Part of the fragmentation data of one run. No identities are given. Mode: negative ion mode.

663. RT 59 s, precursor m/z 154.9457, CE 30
[154.9456=1000, 72.9912=12, 127.1165=6]

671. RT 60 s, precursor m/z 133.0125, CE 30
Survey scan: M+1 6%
[115.0019=1000, 71.0120=595, 133.0126=277, 72.9917=124, 118.0229=38]

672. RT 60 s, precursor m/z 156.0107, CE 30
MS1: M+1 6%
[156.0107=1000, 92.0489=509, 78.9717=23, 79.9794=19]

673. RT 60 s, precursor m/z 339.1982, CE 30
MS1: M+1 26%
[339.1981=1000, 256.9010=42, 183.0115=32, 174.9912=12, 318.8860=8, 185.1105=8, 330.6820=7, 186.7751=7]

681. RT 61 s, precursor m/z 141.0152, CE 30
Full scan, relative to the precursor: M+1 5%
[70.2836=1000, 117.0314=816, 95.1798=799, 134.6752=797, 88.6581=768, 76.3788=756]

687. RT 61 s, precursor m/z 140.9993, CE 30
[85.4266=1000, 73.2548=979, 87.7982=846]

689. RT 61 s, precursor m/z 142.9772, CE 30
[142.9768=1000, 76.6493=184]

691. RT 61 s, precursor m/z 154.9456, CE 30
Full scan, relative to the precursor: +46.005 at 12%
[154.9456=1000, 72.9913=10]

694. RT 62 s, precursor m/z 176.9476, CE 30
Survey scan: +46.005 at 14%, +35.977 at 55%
[156.9412=1000, 94.9789=191, 176.9474=181, 158.9367=90]

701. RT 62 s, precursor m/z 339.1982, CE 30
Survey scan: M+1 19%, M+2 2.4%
[339.1982=1000, 183.0103=35, 256.9011=24, 184.0191=9, 202.0762=7, 174.9904=5]

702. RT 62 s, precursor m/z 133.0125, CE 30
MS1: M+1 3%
[115.0020=1000, 71.0122=523, 133.0127=307, 72.9914=66, 83.0224=43, 96.9357=42]

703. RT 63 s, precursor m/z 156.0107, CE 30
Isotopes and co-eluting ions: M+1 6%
[156.0107=1000, 92.0488=465, 79.9792=40, 73.8965=11, 78.9718=11]

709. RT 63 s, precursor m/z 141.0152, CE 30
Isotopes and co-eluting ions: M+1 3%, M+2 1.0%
[141.0191=1000, 128.8364=678, 84.1222=570]

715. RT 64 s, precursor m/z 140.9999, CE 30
[110.1255=1000, 101.5103=862]

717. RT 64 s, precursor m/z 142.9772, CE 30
[142.9772=1000, 98.1211=220, 84.7280=213]

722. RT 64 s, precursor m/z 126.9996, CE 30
[87.8992=1000, 116.9757=997, 87.0285=973]

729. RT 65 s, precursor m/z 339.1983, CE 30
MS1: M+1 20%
[339.1982=1000, 256.9012=27, 183.0125=19, 174.9903=10, 184.0193=8]

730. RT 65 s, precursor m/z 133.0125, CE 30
[115.0020=1000, 71.0121=515, 133.0125=267, 72.9912=68, 89.0231=51]

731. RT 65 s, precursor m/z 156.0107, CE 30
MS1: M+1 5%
[156.0108=1000, 92.0489=435, 79.9794=38, 78.9715=15]

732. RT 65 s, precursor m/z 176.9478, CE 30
[156.9413=1000, 176.9478=195, 94.9789=130, 158.9367=93]

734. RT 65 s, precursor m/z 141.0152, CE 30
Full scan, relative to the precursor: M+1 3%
[82.2305=1000, 116.6687=829]

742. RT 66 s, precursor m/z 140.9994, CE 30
[105.9629=1000]

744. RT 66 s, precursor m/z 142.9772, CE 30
[143.0238=1000, 142.9782=731]

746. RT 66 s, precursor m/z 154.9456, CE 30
[154.9457=1000, 72.9913=29]

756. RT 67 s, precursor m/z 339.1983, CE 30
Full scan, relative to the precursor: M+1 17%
[339.1981=1000, 256.8998=40, 174.9912=27, 202.0741=12, 183.0118=10, 184.0196=9, 206.8553=6]

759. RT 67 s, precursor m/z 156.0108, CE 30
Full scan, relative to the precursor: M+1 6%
[156.0108=1000, 92.0489=456, 79.9794=37, 78.9715=13]

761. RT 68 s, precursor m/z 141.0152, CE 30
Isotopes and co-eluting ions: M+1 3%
[141.0191=1000, 125.0958=687, 136.3677=553, 92.5834=505]

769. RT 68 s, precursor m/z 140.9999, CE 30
[109.7688=1000, 84.8828=856, 97.5546=842, 108.8074=808, 88.3211=792, 97.8594=783]

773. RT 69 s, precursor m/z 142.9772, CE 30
[143.0235=1000, 142.9771=901, 143.1057=208]

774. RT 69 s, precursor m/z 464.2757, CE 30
[267.2318=1000, 464.2772=113, 267.2070=26, 462.4604=20]

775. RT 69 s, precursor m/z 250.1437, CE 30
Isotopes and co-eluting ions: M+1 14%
[250.1436=1000, 165.1618=16, 225.7545=15, 163.7932=14, 176.7852=14, 212.7838=13, 113.9007=13]

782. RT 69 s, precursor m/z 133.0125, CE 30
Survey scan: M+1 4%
[115.0019=1000, 71.0122=559, 133.0124=280, 72.9915=79, 89.0231=62]

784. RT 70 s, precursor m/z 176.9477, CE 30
[156.9413=1000, 176.9477=163, 94.9789=121, 158.9372=95]

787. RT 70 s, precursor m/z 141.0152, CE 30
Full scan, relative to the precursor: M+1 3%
[141.0190=1000, 78.8247=643, 104.0268=593]

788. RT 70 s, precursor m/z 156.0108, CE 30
[156.0107=1000, 92.0489=454, 78.9717=19, 79.9796=16, 149.1057=10]

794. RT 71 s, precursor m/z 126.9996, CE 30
[126.9031=1000]

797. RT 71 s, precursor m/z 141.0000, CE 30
[82.5385=1000, 73.7055=960, 111.8589=893, 89.7131=865]

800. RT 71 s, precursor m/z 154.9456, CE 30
[154.9456=1000, 72.9913=9]

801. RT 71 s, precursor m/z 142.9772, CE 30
[142.9773=1000, 80.9305=218]

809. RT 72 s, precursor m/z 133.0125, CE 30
[115.0019=1000, 71.0123=531, 133.0129=241, 89.0232=59, 82.1139=47]

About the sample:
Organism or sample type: Homo sapiens
Instrument: Thermo Q Exactive Plus Orbitrap
Run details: method: CSH, negative mode; time: time point 2; material: jejunum lumen supernatant; factor: Time point 2
Dataset: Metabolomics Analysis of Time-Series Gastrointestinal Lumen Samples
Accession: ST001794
